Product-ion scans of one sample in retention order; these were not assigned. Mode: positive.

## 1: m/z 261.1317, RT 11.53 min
261.1299   100
259.1141   14
114.0559   10
214.1180   8
210.9190   7
120.0912   7
231.9064   6
245.1762   6
199.1597   5
224.8740   5

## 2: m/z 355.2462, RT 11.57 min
240.1497   100
353.2326   100
236.2325   92
231.1386   90
336.2686   90
213.0556   88
157.1008   83
109.1119   73
177.0519   71
326.2003   71

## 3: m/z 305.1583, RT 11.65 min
305.1559   100
228.1848   11
270.0641   10
287.1706   4

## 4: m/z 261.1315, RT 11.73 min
261.1314   100
125.0885   16
146.0670   12
259.2701   10
84.0794   10
229.1421   10
229.1044   7
177.0222   4

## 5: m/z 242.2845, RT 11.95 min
242.2830   100
85.1013   12
135.0872   3
200.1983   3

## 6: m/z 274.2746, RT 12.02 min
274.2729   100
88.0785   21
157.1042   9
107.0895   6
256.2681   6
147.0459   5
106.0847   4
249.8633   4
256.2406   4
257.2672   4

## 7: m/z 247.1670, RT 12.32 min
124.0890   100
206.1416   29
135.0871   12
217.1774   8
128.0710   5

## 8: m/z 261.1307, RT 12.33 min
261.1303   100
237.1355   11
113.0616   8
251.1743   8
259.1190   8
132.0818   5
207.0965   5

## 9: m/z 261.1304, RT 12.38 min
261.1324   100
82.0268   12
222.8714   11
259.1212   11
83.0866   11
199.1657   10
156.9599   9
112.0793   8
137.0980   7
238.9469   4

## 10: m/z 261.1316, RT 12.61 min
261.1304   100
190.8784   16
130.0503   16
225.8869   16
253.2418   16
235.0656   14
256.8846   14
254.8907   12
259.1077   11
226.8808   11

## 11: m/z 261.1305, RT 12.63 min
261.1310   100
131.9778   11
190.9095   9
135.0911   8
233.9171   6
218.8691   5

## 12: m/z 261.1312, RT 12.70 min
209.0129   100
211.9842   80
145.9867   68
166.9825   68
208.8907   68
212.9213   66
259.1230   58
223.8932   56
244.8931   44
144.9750   30

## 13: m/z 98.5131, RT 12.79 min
96.0098   100
87.0061   54
95.0114   48
86.0092   17
97.0093   16

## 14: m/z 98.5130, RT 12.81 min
87.0050   100
96.0091   99
97.0126   93
95.0098   25
86.0063   23
88.0045   14
78.9998   10
92.9503   8
96.1107   7
90.0429   5

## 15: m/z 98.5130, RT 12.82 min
87.0058   100
96.0107   96
97.0106   68
86.0110   20
96.0711   20
86.9899   19
74.9548   17

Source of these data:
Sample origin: Homo sapiens
Instrument: maXis
Study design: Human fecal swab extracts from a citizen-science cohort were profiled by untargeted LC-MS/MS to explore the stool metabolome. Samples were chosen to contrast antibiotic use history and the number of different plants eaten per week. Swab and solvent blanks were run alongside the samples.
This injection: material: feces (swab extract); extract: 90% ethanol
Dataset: AMG 500 09202016
Repository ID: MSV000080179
